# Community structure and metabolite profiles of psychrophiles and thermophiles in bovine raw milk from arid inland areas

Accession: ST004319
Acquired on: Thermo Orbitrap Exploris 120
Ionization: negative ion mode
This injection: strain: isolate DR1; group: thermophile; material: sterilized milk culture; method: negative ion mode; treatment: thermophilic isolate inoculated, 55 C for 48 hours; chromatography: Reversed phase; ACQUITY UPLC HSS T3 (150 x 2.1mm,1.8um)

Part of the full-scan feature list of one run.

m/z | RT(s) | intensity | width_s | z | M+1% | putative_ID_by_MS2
793.490 | 423 | 2.9e5 | 17 | - | - |
467.215 | 423 | 2.7e5 | 3 | - | - |
654.443 | 423 | 2.6e5 | 2 | - | - |
569.388 | 423 | 6.8e5 | 2 | - | - |
609.422 | 423 | 4.0e5 | 2 | - | - |
377.306 | 423 | 2.6e5 | 25 | - | - |
529.282 | 424 | 2.8e6 | 3 | 1 | 34 |
114.934 | 424 | 2.4e6 | 1 | - | - |
614.448 | 424 | 1.7e6 | 2 | 1 | 36 |
447.066 | 424 | 4.0e5 | 4 | 1 | 34 |
602.449 | 424 | 5.4e6 | 7 | 1 | 38 |
519.255 | 424 | 2.6e5 | 1 | - | - |
930.612 | 425 | 2.6e5 | 38 | 1 | 50 |
118.927 | 425 | 1.5e6 | 13 | - | - |
301.218 | 425 | 6.6e5 | 2 | 1 | 21 |
116.924 | 425 | 3.7e5 | 6 | - | - |
519.178 | 425 | 3.5e5 | 14 | - | - |
563.382 | 425 | 3.0e5 | 3 | - | - |
369.243 | 425 | 2.0e6 | 3 | 1 | 29 | C24H33O3-
576.432 | 425 | 1.6e6 | 2 | 1 | 31 |
434.048 | 425 | 1.2e6 | 5 | - | - |
723.479 | 425 | 4.4e5 | 4 | - | - |
574.453 | 425 | 1.1e7 | 3 | 1 | 40 |
436.045 | 425 | 8.4e5 | 4 | 1 | 30 |
381.208 | 425 | 8.1e5 | 8 | - | - | C24H29O4-
527.182 | 425 | 7.6e5 | 26 | - | - |
704.518 | 425 | 4.0e5 | 3 | - | - |
674.377 | 425 | 3.5e5 | 1 | - | - |
618.480 | 426 | 2.9e7 | 3 | 1 | 40 | C34H68NO6S-
423.328 | 426 | 1.8e7 | 5 | 1 | 31 | C29H43O2-
604.464 | 426 | 7.3e6 | 2 | 1 | 41 |
718.406 | 426 | 9.5e5 | 3 | 1 | 52 |
717.474 | 426 | 7.3e5 | 22 | 1 | 46 | PG 32:2, C38H71O10P [M-H]-
393.197 | 426 | 4.1e5 | 4 | - | - |
642.443 | 426 | 2.9e5 | 1 | - | - |
435.052 | 426 | 3.3e5 | 4 | - | - |
588.432 | 426 | 5.2e5 | 2 | - | - |
722.473 | 426 | 3.6e5 | 11 | - | - |
382.212 | 426 | 2.7e5 | 10 | - | - |
591.432 | 427 | 9.7e6 | 2 | 1 | 39 |
630.480 | 427 | 4.8e6 | 6 | 1 | 39 |
116.932 | 427 | 8.6e5 | 1 | - | - |
736.508 | 427 | 8.2e5 | 2 | 1 | 51 |
584.437 | 427 | 4.3e5 | 2 | - | - |
748.525 | 427 | 4.0e5 | 34 | - | - |
628.464 | 427 | 3.0e5 | 3 | - | - |
656.495 | 427 | 6.4e5 | 5 | 1 | 48 |
691.358 | 427 | 4.2e5 | 2 | - | - |
876.510 | 427 | 3.6e5 | 23 | - | - |
686.379 | 427 | 3.5e5 | 2 | - | - |
677.506 | 427 | 3.4e5 | 2 | - | - |
681.511 | 427 | 2.6e5 | 28 | - | - |
586.453 | 427 | 7.8e6 | 3 | 1 | 40 |
674.511 | 427 | 6.0e5 | 3 | - | - |
662.507 | 427 | 4.9e5 | 5 | 1 | 39 |
114.935 | 428 | 2.8e6 | 4 | - | - |
583.407 | 428 | 8.9e5 | 2 | 1 | 35 |
598.454 | 428 | 7.4e5 | 3 | 1 | 41 |
573.422 | 428 | 1.8e6 | 3 | 1 | 34 |
632.459 | 429 | 3.4e5 | 2 | - | - |
807.629 | 429 | 3.0e5 | 4 | - | - |
408.219 | 429 | 4.6e5 | 17 | - | - |
648.492 | 429 | 2.7e5 | 2 | - | - |
433.337 | 429 | 9.9e5 | 2 | 1 | 19 |
116.932 | 429 | 9.0e5 | 1 | 1 | 12 |
778.518 | 429 | 3.7e5 | 2 | 1 | 46 |
929.610 | 429 | 3.5e5 | 25 | - | - |
116.935 | 429 | 3.1e5 | 1 | - | - |
118.927 | 430 | 1.8e6 | 4 | - | - |
616.464 | 430 | 8.2e6 | 3 | 1 | 39 |
644.495 | 430 | 4.1e6 | 3 | 1 | 40 |
299.260 | 430 | 4.8e5 | 6 | - | - |
842.513 | 430 | 2.6e5 | 3 | 1 | 65 |
660.491 | 430 | 1.5e6 | 3 | - | - |
239.202 | 430 | 3.7e5 | 4 | - | - |
587.435 | 430 | 3.4e5 | 2 | - | - |
716.390 | 430 | 2.7e5 | 3 | - | - |
610.498 | 430 | 2.7e5 | 3 | - | - |
588.440 | 431 | 2.9e5 | 1 | - | - |
277.218 | 431 | 2.0e6 | 5 | 1 | 25 | C18H29O2-
531.411 | 431 | 1.1e6 | 2 | 1 | 38 |
533.426 | 431 | 8.6e6 | 3 | 1 | 35 |
591.432 | 431 | 3.3e6 | 3 | 1 | 39 |
815.501 | 431 | 2.6e6 | 3 | 1 | 40 |
609.495 | 431 | 6.5e5 | 3 | - | - |
661.493 | 431 | 5.8e5 | 3 | - | - |
807.546 | 431 | 5.2e5 | 2 | 1 | 38 |
559.405 | 431 | 3.8e5 | 2 | 1 | 32 |
325.218 | 433 | 2.6e6 | 2 | 1 | 22 | C22H29O2-
118.927 | 433 | 1.9e6 | 3 | - | - |
625.417 | 433 | 9.3e5 | 2 | 1 | 47 |
598.453 | 433 | 7.3e5 | 2 | - | - |
547.406 | 433 | 8.2e5 | 2 | 1 | 37 |
387.292 | 433 | 3.1e5 | 7 | - | - |
741.512 | 433 | 2.7e5 | 2 | - | - |
528.184 | 433 | 3.9e5 | 22 | 1 | 48 |
600.469 | 434 | 1.0e7 | 3 | 1 | 37 |
114.935 | 434 | 3.2e6 | 7 | - | - |
426.293 | 434 | 2.5e6 | 3 | 2 | 45 |
116.925 | 434 | 4.9e5 | 7 | - | - |
700.391 | 434 | 4.1e5 | 3 | 1 | 41 |
535.384 | 434 | 3.8e5 | 2 | - | - |
313.080 | 434 | 1.6e6 | 5 | - | - |
605.447 | 434 | 2.7e5 | 3 | - | - |
655.162 | 435 | 1.4e6 | 5 | 1 | 60 |
116.932 | 435 | 1.3e6 | 2 | - | - |
630.480 | 435 | 1.8e6 | 3 | 1 | 41 |
634.474 | 435 | 4.6e5 | 2 | - | - |
314.080 | 435 | 4.1e5 | 5 | - | - |
239.060 | 435 | 2.0e7 | 3 | - | - |
223.029 | 435 | 7.8e6 | 2 | - | - |
165.041 | 435 | 3.2e6 | 3 | 1 | 4 |
507.124 | 435 | 2.7e6 | 2 | 1 | 34 |
240.060 | 435 | 2.5e6 | 3 | 1 | 10 |
241.057 | 435 | 2.0e6 | 3 | - | - |
497.095 | 435 | 1.2e6 | 2 | 1 | 42 |
224.028 | 435 | 1.1e6 | 2 | - | - |
688.524 | 435 | 5.8e5 | 3 | 1 | 46 |
597.422 | 435 | 5.5e5 | 2 | 1 | 49 |
149.010 | 435 | 4.5e5 | 3 | - | - |
674.510 | 435 | 1.9e6 | 2 | - | - |
675.504 | 435 | 1.0e6 | 4 | - | - |
225.026 | 435 | 6.5e5 | 3 | - | - |
691.402 | 435 | 5.9e5 | 2 | 2 | 61 |
166.041 | 435 | 3.5e5 | 3 | - | - |
409.297 | 435 | 2.8e5 | 3 | - | - |
588.469 | 436 | 2.5e6 | 5 | 1 | 39 |
116.923 | 436 | 5.1e5 | 12 | - | - |
573.422 | 436 | 2.9e6 | 3 | 1 | 36 |
351.204 | 437 | 4.0e6 | 2 | 1 | 23 |
118.927 | 437 | 2.1e6 | 4 | - | - |
305.198 | 437 | 1.4e6 | 2 | 1 | 18 |
632.496 | 437 | 1.1e6 | 4 | 1 | 42 |
657.492 | 437 | 3.9e5 | 3 | - | - |
681.487 | 437 | 3.9e5 | 2 | - | - |
341.175 | 437 | 3.3e5 | 2 | - | - |
707.520 | 437 | 3.0e5 | 2 | 1 | 53 |
363.204 | 437 | 7.4e6 | 3 | 1 | 22 |
317.198 | 437 | 1.6e6 | 3 | 1 | 20 |
669.491 | 437 | 2.6e5 | 5 | - | - |
353.175 | 437 | 5.9e5 | 3 | - | - |
447.352 | 437 | 5.5e5 | 2 | 1 | 26 |
355.229 | 437 | 4.0e5 | 3 | - | - |
575.438 | 437 | 4.4e6 | 3 | 1 | 32 |
618.480 | 437 | 1.9e6 | 4 | 1 | 41 |
662.508 | 438 | 4.1e5 | 3 | 1 | 35 |
587.437 | 438 | 1.6e6 | 3 | 1 | 44 |
612.469 | 438 | 6.1e5 | 3 | 1 | 42 |
327.234 | 438 | 4.6e5 | 3 | - | - |
265.218 | 438 | 4.2e5 | 3 | - | - |
658.511 | 439 | 1.3e6 | 4 | 1 | 43 |
564.346 | 439 | 1.3e6 | 3 | 1 | 41 |
601.450 | 439 | 3.7e5 | 2 | 1 | 50 |
227.202 | 439 | 1.7e6 | 3 | 1 | 16 |
561.421 | 439 | 4.1e5 | 3 | 1 | 47 |
791.501 | 439 | 3.7e5 | 3 | 1 | 59 |
443.339 | 439 | 3.6e5 | 3 | - | - |
751.544 | 439 | 3.2e5 | 3 | - | - |
323.191 | 439 | 3.0e5 | 2 | - | - |
559.478 | 439 | 1.4e6 | 3 | 1 | 38 |
116.924 | 439 | 5.8e5 | 8 | - | - |
114.935 | 440 | 3.8e6 | 8 | - | - |
626.485 | 440 | 5.3e5 | 3 | 1 | 44 |
519.411 | 441 | 8.2e6 | 3 | 1 | 32 |
642.479 | 441 | 5.5e5 | 3 | 1 | 53 |
656.496 | 442 | 4.2e5 | 4 | - | - |
671.507 | 442 | 1.8e6 | 3 | 1 | 38 |
353.343 | 442 | 9.8e5 | 16 | - | - |
605.408 | 442 | 5.3e5 | 5 | 1 | 45 |
817.517 | 442 | 4.1e5 | 3 | 1 | 63 |
646.512 | 442 | 7.8e5 | 4 | 1 | 41 |
602.485 | 443 | 2.4e6 | 3 | - | - |
612.433 | 443 | 4.5e5 | 2 | 1 | 39 |
628.428 | 443 | 3.7e5 | 3 | - | - |
655.424 | 444 | 2.6e5 | 3 | - | - |
644.496 | 444 | 1.7e6 | 3 | 1 | 42 |
600.469 | 444 | 1.2e6 | 3 | 1 | 24 |
603.487 | 444 | 1.0e6 | 4 | 1 | 30 |
116.924 | 444 | 5.8e5 | 7 | - | - |
660.490 | 444 | 4.3e5 | 3 | 1 | 43 |
467.216 | 444 | 6.6e5 | 3 | 1 | 37 |
545.426 | 444 | 5.2e5 | 3 | 1 | 39 |
684.487 | 444 | 5.2e5 | 2 | 1 | 58 |
705.418 | 444 | 3.5e5 | 3 | 2 | 103 |
681.299 | 445 | 4.7e5 | 3 | - | - |
626.484 | 445 | 3.1e5 | 4 | 1 | 42 |
575.437 | 446 | 7.3e6 | 3 | 1 | 36 |
675.362 | 446 | 3.3e5 | 3 | 1 | 48 |
116.924 | 446 | 6.3e5 | 4 | - | - |
461.368 | 446 | 1.8e6 | 3 | 1 | 27 |
587.437 | 447 | 3.2e6 | 3 | 1 | 40 |
683.506 | 447 | 2.0e6 | 3 | 1 | 36 |
559.442 | 447 | 1.9e6 | 3 | 1 | 38 |
672.528 | 447 | 8.3e5 | 3 | 1 | 44 |
615.467 | 447 | 4.7e5 | 2 | 1 | 43 |
339.234 | 447 | 5.3e7 | 2 | 1 | 25 |
659.568 | 447 | 1.0e6 | 2 | 1 | 46 |
603.433 | 447 | 6.0e5 | 3 | - | - |
163.113 | 447 | 2.9e5 | 2 | - | - |
253.218 | 448 | 4.0e6 | 3 | 1 | 14 |
585.494 | 448 | 1.6e6 | 3 | 1 | 47 |
788.576 | 448 | 9.5e5 | 2 | 1 | 54 |
777.559 | 448 | 3.8e5 | 3 | - | - |
562.462 | 448 | 6.0e5 | 3 | - | - |
